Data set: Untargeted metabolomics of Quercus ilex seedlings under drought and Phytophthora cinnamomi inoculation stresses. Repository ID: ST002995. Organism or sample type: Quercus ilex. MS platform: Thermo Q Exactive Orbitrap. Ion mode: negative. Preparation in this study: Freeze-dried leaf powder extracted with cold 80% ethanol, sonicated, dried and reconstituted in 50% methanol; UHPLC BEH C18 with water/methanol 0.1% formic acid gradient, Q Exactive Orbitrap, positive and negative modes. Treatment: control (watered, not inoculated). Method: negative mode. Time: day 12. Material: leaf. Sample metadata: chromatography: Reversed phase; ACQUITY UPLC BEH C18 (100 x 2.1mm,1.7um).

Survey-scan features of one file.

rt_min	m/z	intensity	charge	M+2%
6.49	557.0906	9.9e5	1	-
6.49	679.2597	7.7e5	1	-
6.50	379.1969	7.4e6	1	-
6.50	511.1448	2.7e6	1	-
6.50	497.2025	9.8e5	1	-
6.50	645.2758	5.9e6	1	10
6.50	483.1846	2.7e6	1	-
6.50	537.1794	1.3e6	1	-
6.51	469.1922	2.0e6	1	-
6.51	416.2004	1.0e6	-	-
6.52	113.9887	7.8e6	-	-
6.52	512.2030	1.2e6	1	-
6.52	385.1863	9.6e5	1	-
6.52	407.1709	7.6e5	-	-
6.52	487.1816	1.3e6	1	-
6.52	585.2339	1.1e6	1	-
6.52	601.1743	7.9e5	1	-
6.53	571.2389	5.5e6	1	7
6.53	387.1445	3.2e6	1	-
6.53	435.2231	2.8e6	1	-
6.53	601.2495	1.8e6	1	-
6.53	493.2287	1.3e6	-	-
6.53	501.1376	1.9e6	1	-
6.53	503.2109	1.7e6	1	-
6.53	411.2515	1.0e6	1	35
6.53	375.2747	9.8e5	1	-
6.54	130.9439	5.1e6	-	-
6.54	565.2494	2.8e6	1	-
6.54	485.1661	2.6e6	1	-
6.54	212.9106	1.3e6	-	-
6.54	543.2069	1.2e6	1	-
6.54	489.2677	6.1e6	1	-
6.54	110.9757	3.2e6	-	-
6.54	112.9817	2.9e6	-	-
6.54	531.1710	9.1e5	1	-
6.54	507.2258	8.9e5	1	-
6.54	194.9463	8.0e5	-	-
6.55	483.1504	1.1e6	1	-
6.55	557.2230	1.0e6	1	-
6.55	685.2494	7.8e5	1	-
6.56	559.2177	3.1e6	1	-
6.56	449.2027	1.4e6	1	-
6.56	535.2389	1.4e6	1	-
6.56	475.2179	1.0e6	-	-
6.56	615.2437	2.0e6	1	-
6.56	555.1324	1.9e6	1	-
6.56	573.2169	1.3e6	1	-
6.57	545.1867	1.6e6	1	-
6.57	585.1222	7.8e5	-	-
6.58	575.2320	1.8e6	1	-
6.58	535.1603	1.5e6	1	-
6.58	355.0819	1.1e6	1	-
6.58	469.0746	9.8e5	1	-
6.58	341.0636	8.9e5	1	-
6.59	273.0766	4.8e6	1	-
6.59	110.9757	3.3e6	-	-
6.59	327.2284	1.3e6	1	-
6.60	529.1918	3.4e6	1	14
6.60	597.1243	3.4e6	1	9
6.60	445.2439	2.7e6	1	-
6.60	513.2308	2.1e6	1	-
6.60	232.9441	1.9e6	-	-
6.60	597.1789	1.2e6	1	-
6.60	254.9262	9.3e5	-	-
6.60	609.1243	6.6e6	1	9
6.60	164.9568	6.5e6	-	-
6.60	112.9815	3.2e6	-	-
6.60	114.9896	1.8e6	-	-
6.61	585.2338	4.2e6	1	-
6.61	183.1024	1.7e6	1	-
6.61	581.1858	1.1e6	1	-
6.61	527.2121	9.1e5	1	-
6.61	431.0978	8.5e5	1	-
6.61	557.0906	7.7e5	1	-
6.62	130.9440	5.6e6	-	-
6.62	567.1137	5.0e6	1	7
6.62	347.1707	1.3e6	1	-
6.62	511.1446	9.8e5	1	-
6.62	433.2075	4.3e6	1	-
6.62	543.1713	2.7e6	1	-
6.62	559.2019	1.1e6	1	-
6.63	551.2703	2.3e6	1	-
6.63	601.2128	1.7e6	1	-
6.63	551.2131	1.2e6	1	-
6.63	681.1064	1.0e6	1	-
6.63	487.1607	8.7e5	1	-
6.63	589.2496	1.1e6	1	-
6.63	197.9630	1.0e6	-	-
6.63	525.2543	8.8e5	-	-
6.64	415.1970	4.5e6	1	-
6.64	483.1849	2.0e6	1	-
6.64	565.2495	1.1e6	1	-
6.65	157.0868	5.5e6	1	-
6.65	155.1076	3.8e6	1	-
6.65	627.1349	3.3e6	1	9
6.65	221.0793	1.7e6	1	-
6.65	517.2280	1.5e6	1	-
6.65	393.1763	1.2e6	-	-
6.65	216.9281	1.0e6	-	-
6.65	213.1131	8.1e5	-	-
6.66	263.1286	1.7e6	1	-
6.66	461.1639	1.1e6	-	-
6.66	265.1054	9.1e5	-	-
6.66	243.1235	7.1e6	1	-
6.66	419.2283	2.5e6	1	-
6.66	461.2027	1.4e6	1	-
6.66	435.2239	9.0e5	1	-
6.66	585.3488	8.5e5	-	-
6.67	449.2026	1.5e6	1	-
6.67	573.2339	1.2e6	1	-
6.67	569.2230	1.1e6	-	-
6.67	421.2077	1.0e6	1	-
6.67	112.4190	8.7e5	-	-
6.68	547.2388	2.1e6	1	-
6.68	599.2337	9.2e5	-	-
6.68	445.2440	2.9e6	1	-
6.68	509.2232	1.8e6	1	-
6.68	513.1967	1.3e6	1	-
6.68	443.2282	1.0e6	1	-
6.69	645.2734	3.7e6	1	6
6.69	519.1138	1.2e6	1	-
6.69	629.2573	9.8e5	1	-
6.69	467.1918	8.8e5	1	-
6.69	130.9440	5.7e6	-	-
6.69	489.2678	2.7e6	-	-
6.69	711.1174	1.1e6	1	-
6.69	521.2231	8.0e5	1	-
6.70	597.1243	3.6e6	1	8
6.70	431.1919	3.6e6	1	-
6.70	110.9757	3.2e6	-	-
6.70	112.9816	3.0e6	-	-
6.70	495.1620	1.7e6	1	-
6.70	520.9092	1.1e6	-	-
6.70	507.1634	1.1e6	1	-
6.70	113.5560	9.6e5	-	-
6.71	497.1662	6.4e6	1	-
6.71	384.9348	5.0e6	1	-
6.71	569.1635	2.4e6	1	-
6.71	471.1867	1.9e6	1	-
6.71	553.2287	1.6e6	1	-
6.71	551.2130	1.4e6	1	-
6.71	581.1861	1.3e6	1	-
6.71	341.1236	1.3e6	1	-
6.71	637.2106	1.1e6	1	-
6.71	531.2062	9.1e5	1	-
6.71	539.1744	7.5e5	1	-
6.71	523.2177	3.7e6	1	-
6.71	463.2182	2.3e6	1	-
6.71	535.2388	1.4e6	1	-
6.72	112.9821	2.9e6	-	-
6.72	511.2390	8.0e5	1	-
6.72	643.2392	2.6e6	1	10
6.72	471.1658	1.3e6	1	-
6.73	92.9552	2.3e6	-	-
6.73	481.1710	1.4e6	1	-
6.73	491.2835	7.3e6	1	4
6.73	423.2961	5.9e6	1	4
6.73	461.1638	8.9e5	1	-
6.74	888.5575	6.1e6	1	15
6.74	92.9572	4.5e6	-	-
6.74	92.9558	3.1e6	-	-
6.74	908.5163	2.1e6	1	22
6.74	461.2389	2.0e6	-	-
6.74	93.0685	1.6e6	-	-
6.74	93.0668	1.4e6	-	-
6.75	826.5573	8.0e6	1	39
6.75	293.0488	1.8e6	1	-
6.75	972.5611	8.6e5	1	18
6.75	853.5761	1.9e6	1	-
6.76	549.2547	2.2e6	1	-
6.76	185.1181	1.6e6	1	-
6.76	511.2176	1.3e6	1	-
6.76	790.5770	1.1e6	-	-
6.76	495.1865	1.2e6	1	-
6.77	112.4191	9.3e5	-	-
6.77	521.2596	3.6e6	1	-
6.77	519.2079	1.1e6	1	-
6.77	501.1766	8.1e5	1	-
6.77	489.1035	8.0e5	1	-
6.78	113.9887	7.7e6	-	-
6.78	922.5321	3.1e6	1	22
6.78	613.2285	1.5e6	1	-
6.79	573.1795	7.5e6	1	6
6.79	557.1635	2.1e6	1	-
6.79	78.9589	2.0e6	-	-
6.79	395.1470	1.7e6	1	-
6.79	581.3162	1.3e6	1	-
6.79	467.3234	1.1e6	1	-
6.79	585.2335	8.1e5	1	-
6.79	603.2443	7.5e5	1	-
6.80	477.2338	1.5e6	1	-
6.80	495.1639	1.1e6	1	-
6.80	130.9440	5.7e6	-	-
6.80	643.2756	1.3e6	1	-
6.80	551.1764	1.2e6	1	-
6.81	431.1918	4.4e6	1	4
6.81	112.9815	3.1e6	-	-
6.81	509.2232	1.2e6	-	-
6.81	587.2498	9.9e5	1	-
6.81	569.1656	7.7e5	1	-
6.81	493.2077	2.7e6	1	-
6.81	607.2001	8.4e5	1	-
6.81	241.1079	8.4e5	-	-
6.82	130.9440	6.7e6	-	-
6.82	367.1523	2.2e6	1	34
6.82	113.0242	1.1e6	-	-
6.82	214.1447	1.2e6	-	-
6.83	421.2804	3.5e6	1	-
6.83	489.2678	3.2e6	1	-
6.83	429.1527	2.4e6	1	-
6.83	567.2652	1.3e6	-	-
6.83	547.2025	1.2e6	1	-
6.83	331.1757	9.8e5	1	-
6.83	567.3380	8.3e5	1	-
6.83	513.1587	7.9e5	1	-
6.83	405.2126	7.7e5	1	-
6.83	583.2176	9.5e5	1	-
6.83	419.1920	7.7e5	-	-
6.85	78.9589	2.2e6	-	-
6.85	567.1704	9.9e5	1	-
6.85	553.2284	4.3e6	1	-
6.86	419.0980	1.8e6	1	-
6.86	130.9439	6.7e6	-	-
6.86	515.1761	8.4e5	-	-
6.87	443.2282	6.5e6	1	-
6.87	511.2154	3.7e6	1	-
6.87	110.9757	3.5e6	-	-
6.87	499.1815	2.3e6	1	-
6.87	413.1449	2.1e6	1	-
6.87	583.2389	1.7e6	1	-
6.87	379.2696	1.2e6	1	-
6.87	609.1246	9.7e5	1	-
6.87	625.2492	8.9e5	1	-
6.87	113.5554	8.9e5	-	-
6.87	112.4191	8.7e5	-	-
6.87	547.2384	8.7e5	1	-
6.87	595.2387	1.8e6	1	-
6.87	495.2442	9.5e5	1	-
6.88	585.2544	3.9e6	1	7
6.88	481.2075	2.0e6	1	-
6.88	569.3538	1.0e6	1	-
6.88	207.9309	7.7e5	-	-
6.88	573.1794	6.6e6	1	4
6.89	495.1500	5.1e6	1	-
6.89	513.2310	3.9e6	1	-
6.89	489.1035	2.8e6	1	8
6.89	571.2387	1.7e6	1	-
6.89	529.1918	1.5e6	1	-
6.89	607.2003	1.4e6	1	-
6.89	459.1868	8.1e5	-	-
6.89	643.2387	7.8e5	1	-
6.90	585.2182	7.7e6	1	7
6.90	549.2547	2.0e6	1	-
6.90	495.1865	1.5e6	1	-
6.90	413.1813	1.0e6	1	-
6.90	463.2549	9.9e5	-	-
6.90	551.2129	1.9e6	1	-
6.90	537.2335	1.5e6	1	-
6.91	271.0609	3.9e6	1	-
6.91	653.2438	8.7e5	1	-
6.91	535.2750	7.8e5	1	-
6.91	591.2055	8.1e5	-	-
6.91	440.3121	7.7e5	1	-
6.92	523.2178	6.3e6	1	5
6.92	637.2107	1.8e6	1	-
6.92	535.2389	9.1e5	-	-
6.92	509.1444	3.4e6	1	7
6.92	112.9817	3.2e6	-	-
6.92	435.2235	2.6e6	1	-
6.92	603.1687	1.2e6	1	-
6.93	577.2859	3.9e6	1	6
6.93	110.9756	3.4e6	-	-
6.93	489.1764	1.7e6	1	-
6.93	535.1815	1.7e6	1	-
6.93	551.2704	1.5e6	1	-
6.93	419.1919	1.1e6	1	-
6.93	503.2109	1.1e6	1	-
6.93	113.5560	1.0e6	-	-
6.93	469.1861	7.6e5	1	-
6.94	539.1552	1.6e6	1	10
6.95	112.9821	3.1e6	-	-
6.95	483.1868	4.6e6	1	-
6.95	461.2024	1.9e6	1	-
6.95	535.2025	9.6e5	1	-
6.96	521.2595	6.5e6	1	6
6.96	711.3953	2.6e6	1	10
6.96	439.2907	1.1e6	-	-
6.96	333.1087	8.9e5	1	-
6.96	575.1954	3.4e6	1	-
6.96	489.2677	2.7e6	1	-
6.96	1035.6159	1.1e6	1	-
6.96	779.3827	7.8e5	1	-
6.97	423.2960	7.7e6	1	4
6.97	939.6412	2.8e6	1	43
6.97	481.2077	1.9e6	1	-
6.97	1001.6414	1.2e6	1	17
6.97	595.2005	7.6e5	1	-
6.97	593.1294	7.9e6	1	9
6.97	1017.6575	2.4e6	1	17
6.98	479.1919	1.6e6	1	-
6.98	589.1891	1.6e6	1	-
6.98	657.2758	8.8e5	-	-
6.98	248.9736	8.3e5	-	-
6.98	248.9467	8.3e5	-	-
6.98	248.9709	7.6e5	-	-
6.99	635.1950	6.8e6	1	6
6.99	541.1918	1.9e6	1	10
6.99	619.1790	1.5e6	1	-
6.99	523.2386	1.4e6	-	-
6.99	557.1803	7.9e5	1	-
6.99	637.3413	1.1e6	1	-
7.00	513.1968	4.2e6	1	5
7.00	567.1723	3.6e6	1	7
7.00	569.3537	2.4e6	1	-
7.00	627.1899	2.0e6	1	-
7.00	405.2126	7.6e5	1	-
7.00	152.9779	2.0e6	-	-
7.00	545.2213	1.7e6	1	-
7.00	809.3017	1.5e6	1	20
7.00	559.2004	1.1e6	1	-
7.01	567.1138	2.6e6	1	9
7.01	477.2338	2.1e6	1	-
7.01	511.2389	1.3e6	1	-
7.01	433.2076	1.2e6	1	-
7.01	571.1793	1.0e6	1	-
7.01	473.2016	9.4e5	1	-
7.01	653.1506	3.9e6	1	8
7.01	183.1023	1.0e6	-	-
7.02	587.1951	3.9e6	1	-
7.02	509.2410	9.6e5	1	-
7.02	495.2078	8.3e5	1	-
7.02	767.1433	7.9e5	1	-
7.02	130.9439	6.0e6	-	-
7.02	637.2472	1.9e6	1	13
7.02	503.2109	1.3e6	1	-
7.03	112.9815	2.9e6	-	-
7.03	607.2033	2.6e6	1	9
7.03	435.2235	2.4e6	1	-
7.03	635.1601	1.1e6	1	-
7.03	605.1845	4.7e6	1	-
7.03	531.1137	3.9e6	1	6
7.03	487.2180	8.8e5	1	-
7.04	537.1971	4.5e6	1	7
7.04	559.1793	1.1e6	1	-
7.04	617.2602	1.0e6	1	-
7.04	643.2753	9.7e5	1	-
7.04	527.1684	9.6e5	1	-
7.04	475.2182	9.3e5	1	-
7.05	481.1710	5.4e6	1	-
7.05	223.1337	2.1e6	1	-
7.05	335.1109	1.1e6	1	-
7.05	289.1055	9.2e5	-	-
7.06	623.1400	5.7e6	1	10
7.06	737.1329	1.3e6	1	-
7.06	441.1913	1.1e6	1	-
7.06	435.1292	1.1e6	1	-
7.06	497.1661	6.7e6	1	5
7.06	513.2309	5.6e6	1	4
7.06	273.0766	3.1e6	1	-
7.06	583.1660	2.9e6	1	7
7.06	559.2182	1.7e6	1	-
7.06	519.2431	1.5e6	-	-
7.06	565.1531	1.2e6	-	-
7.06	485.1661	1.1e6	1	-
7.07	431.1916	2.2e6	1	-
7.07	545.1846	5.0e6	1	4
7.07	529.1683	1.5e6	1	-
7.07	511.2172	1.3e6	-	-
7.08	597.2546	9.5e5	1	-
7.08	581.2224	8.3e5	-	-
7.08	643.1661	2.9e6	1	10
7.08	493.2288	2.1e6	1	-
7.08	467.1686	8.5e5	1	31
7.09	130.9439	6.9e6	-	-
7.09	593.1295	4.1e6	1	-
7.09	243.1599	1.5e6	1	-
7.10	452.1670	2.0e6	1	-
7.10	236.0960	1.4e6	1	-
7.10	569.2021	3.0e6	1	7
7.11	455.2131	1.9e6	1	-
7.11	195.0660	9.3e5	-	-
7.11	523.2000	7.6e5	1	-
7.11	130.9440	6.5e6	-	-
7.11	373.1499	5.7e6	1	3
7.11	581.1869	3.6e6	1	-
7.11	441.1374	2.2e6	-	-
7.11	795.2856	9.4e5	1	-
7.12	567.3379	4.5e6	1	-
7.12	635.3254	1.8e6	1	-
7.12	649.1743	1.2e6	1	-
7.12	727.2575	9.1e5	1	-
7.13	112.9819	3.2e6	-	-
7.13	573.2181	3.6e6	1	-
7.13	611.1949	3.5e6	1	8
7.13	675.3588	3.0e6	1	8
7.13	519.2075	2.3e6	1	-
7.13	809.3018	1.5e6	1	-
7.13	445.2074	1.2e6	1	-
7.13	507.2431	8.9e5	-	-
7.14	507.2075	4.4e6	1	-
